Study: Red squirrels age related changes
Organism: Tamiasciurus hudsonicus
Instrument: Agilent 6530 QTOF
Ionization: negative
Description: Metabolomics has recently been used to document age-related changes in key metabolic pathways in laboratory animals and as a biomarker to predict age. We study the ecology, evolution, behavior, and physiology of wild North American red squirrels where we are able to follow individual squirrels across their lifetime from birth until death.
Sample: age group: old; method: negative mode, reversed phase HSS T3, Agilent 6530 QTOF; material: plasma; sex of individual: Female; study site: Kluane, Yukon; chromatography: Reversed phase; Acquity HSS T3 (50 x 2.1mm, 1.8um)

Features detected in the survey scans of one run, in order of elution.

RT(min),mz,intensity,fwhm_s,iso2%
22.88,632.390,1.6e3,3,-
22.88,888.572,1.5e3,3,-
22.88,701.594,1.5e3,4,-
22.88,681.388,1.4e3,4,-
22.88,207.923,1.3e3,4,-
22.89,669.427,5.8e3,4,-
22.89,777.467,4.7e3,3,-
22.89,668.412,4.4e3,3,-
22.89,387.207,3.6e3,3,-
22.89,653.398,3.4e3,5,-
22.89,722.438,3.2e3,4,61
22.89,132.939,3.0e3,31,-
22.89,726.397,2.7e3,3,79
22.89,381.106,2.2e3,4,-
22.89,628.391,2.1e3,5,-
22.89,947.665,2.0e3,3,-
22.89,448.152,2.0e3,2,-
22.89,485.311,1.9e3,4,-
22.89,443.164,1.8e3,5,-
22.89,941.641,1.8e3,4,-
22.89,923.669,1.5e3,3,-
22.89,946.665,1.5e3,3,-
22.89,702.425,1.4e3,4,-
22.89,581.445,1.3e3,2,-
22.89,744.446,1.3e3,5,-
22.90,599.358,6.3e3,6,-
22.90,684.444,5.2e3,4,-
22.90,863.413,2.6e3,4,-
22.90,703.583,2.3e3,3,-
22.90,817.620,1.9e3,3,-
22.90,449.166,1.8e3,9,-
22.90,659.403,1.8e3,5,-
22.90,581.365,1.8e3,6,-
22.90,654.392,1.7e3,4,-
22.91,459.197,3.3e3,6,-
22.91,603.371,3.1e3,5,-
22.91,437.327,2.7e3,3,-
22.92,384.163,6.1e3,6,-
22.92,407.316,5.8e3,3,-
22.92,405.169,4.0e3,4,-
22.92,395.134,2.4e3,3,-
22.92,453.182,2.1e3,5,-
22.93,403.163,5.3e3,3,-
22.93,664.436,6.6e3,2,-
22.94,248.964,1.9e3,5,-
22.95,396.198,2.1e3,6,-
22.95,408.193,1.7e3,4,-
22.96,355.267,8.3e3,3,-
22.96,926.702,7.1e3,4,37
22.96,468.182,5.8e3,6,13
22.96,458.154,5.4e3,4,50
22.96,613.523,5.0e3,3,48
22.96,643.444,4.9e3,4,-
22.96,426.172,4.4e3,6,-
22.96,843.637,3.8e3,3,-
22.96,748.453,3.8e3,4,58
22.96,407.123,3.6e3,4,92
22.96,605.374,3.5e3,8,-
22.96,645.441,2.8e3,5,-
22.96,943.680,2.8e3,9,-
22.96,502.174,2.7e3,4,79
22.96,657.400,2.6e3,5,-
22.96,589.448,2.4e3,3,-
22.96,427.177,2.2e3,5,-
22.96,110.976,2.1e3,4,-
22.96,688.457,2.0e3,5,-
22.96,714.450,2.0e3,4,-
22.96,676.462,2.0e3,5,-
22.96,941.685,1.9e3,4,-
22.96,899.680,1.9e3,4,-
22.96,217.031,1.8e3,4,-
22.96,940.686,1.8e3,4,-
22.96,930.693,1.7e3,4,-
22.96,728.605,1.6e3,4,-
22.96,950.684,1.5e3,2,-
22.96,841.621,1.5e3,3,-
22.96,733.420,1.4e3,6,-
22.96,805.601,1.4e3,4,-
22.96,585.161,1.3e3,4,-
22.96,353.199,1.3e3,3,-
22.96,609.469,1.3e3,5,-
22.97,662.423,7.9e3,4,-
22.97,665.430,7.5e3,6,48
22.97,957.710,7.1e3,4,26
22.97,883.706,6.8e3,3,-
22.97,191.860,6.6e3,2,-
22.97,721.460,6.5e3,4,-
22.97,704.430,6.3e3,5,-
22.97,473.363,6.3e3,4,-
22.97,193.857,6.1e3,3,-
22.97,321.220,6.1e3,5,-
22.97,951.695,5.7e3,4,40
22.97,215.032,5.5e3,3,-
22.97,781.452,5.5e3,3,50
22.97,398.158,4.9e3,3,-
22.97,461.313,4.6e3,3,-
22.97,655.401,4.2e3,6,-
22.97,446.086,3.9e3,3,-
22.97,715.444,3.8e3,4,-
22.97,752.406,3.7e3,4,74
22.97,969.670,3.3e3,4,56
22.97,441.252,3.3e3,3,-
22.97,680.428,3.2e3,5,53
22.97,416.145,3.0e3,4,-
22.97,791.481,2.9e3,3,-
22.97,153.869,2.8e3,4,-
22.97,994.714,2.7e3,4,42
22.97,409.186,2.6e3,6,-
22.97,684.418,2.5e3,3,-
22.97,740.520,2.4e3,2,-
22.97,98.939,2.4e3,28,-
22.97,471.343,2.3e3,7,-
22.97,195.853,2.1e3,2,-
22.97,727.603,2.1e3,2,-
22.97,411.347,2.1e3,2,-
22.97,694.428,1.8e3,4,-
22.97,418.148,1.7e3,3,-
22.97,686.418,1.6e3,4,-
22.97,599.174,1.6e3,3,-
22.97,947.688,1.6e3,4,-
22.97,857.525,1.5e3,10,-
22.97,380.175,1.5e3,4,-
22.97,824.412,1.3e3,3,-
22.98,134.893,7.8e3,42,-
22.98,407.193,5.8e3,5,-
22.98,832.642,4.1e3,3,-
22.98,446.172,3.6e3,3,44
22.98,379.177,2.9e3,4,-
22.98,435.182,2.4e3,5,-
22.98,508.341,2.4e3,3,-
22.98,685.419,2.0e3,3,-
22.98,483.333,1.4e3,6,-
22.98,759.459,1.3e3,5,-
22.98,809.447,3.4e3,4,68
22.98,712.452,1.9e3,6,-
22.99,710.461,3.9e3,5,-
22.99,753.527,1.8e3,2,-
22.99,656.406,1.8e3,6,-
22.99,586.367,1.8e3,2,-
22.99,475.183,1.6e3,7,-
22.99,696.441,1.6e3,2,-
22.99,819.473,1.4e3,4,-
23.00,399.250,2.4e3,3,-
23.01,495.369,5.4e3,3,-
23.01,485.212,3.3e3,6,-
23.01,479.191,2.6e3,9,-
23.01,740.487,1.4e3,3,-
23.02,531.345,8.6e3,3,40
23.02,410.177,6.3e3,8,-
23.02,419.151,4.4e3,3,-
23.02,599.189,1.8e3,3,-
23.02,585.185,1.5e3,3,-
23.03,429.181,6.5e3,5,-
23.03,657.531,1.9e3,3,-
23.03,393.289,4.2e3,6,-
23.03,391.463,1.6e3,12,-
23.04,407.317,4.6e3,3,-
23.04,445.292,2.7e3,3,-
23.04,622.412,2.6e3,4,-
23.04,379.267,2.2e3,10,-
23.04,444.296,1.8e3,3,-
23.04,481.337,1.4e3,3,-
23.05,337.234,6.8e3,3,-
23.05,442.202,6.7e3,3,-
23.05,398.180,4.5e3,3,-
23.05,615.537,4.1e3,3,-
23.05,678.454,3.1e3,5,39
23.05,388.148,2.9e3,3,-
23.05,666.451,2.7e3,2,-
23.05,315.251,2.5e3,4,-
23.05,679.450,2.1e3,4,46
23.05,370.178,1.6e3,3,-
23.05,641.451,1.3e3,5,-
23.06,834.546,4.0e3,5,19
23.06,369.174,2.8e3,4,-
23.06,456.204,2.1e3,10,-
23.06,432.179,1.9e3,5,-
23.07,704.469,2.5e3,3,-
23.07,856.535,1.3e3,8,-
23.08,375.251,5.4e3,3,-
23.08,480.218,5.2e3,4,-
23.08,436.192,3.8e3,3,-
23.08,426.165,3.4e3,3,-
23.08,343.241,3.3e3,4,-
23.08,653.552,3.0e3,3,-
23.08,365.223,1.9e3,3,-
23.08,742.487,1.8e3,2,-
23.08,470.192,1.6e3,5,-
23.08,433.209,1.4e3,8,-
23.08,823.478,1.3e3,2,-
23.08,824.501,1.3e3,7,-
23.08,455.198,4.1e3,3,-
23.08,494.198,1.4e3,5,-
23.09,832.535,6.0e3,5,-
23.09,499.362,1.5e3,4,-
23.09,900.534,1.5e3,9,-
23.09,138.893,1.3e3,11,-
23.10,325.273,2.5e3,3,-
23.10,463.372,1.5e3,4,-
23.10,822.505,1.4e3,5,-
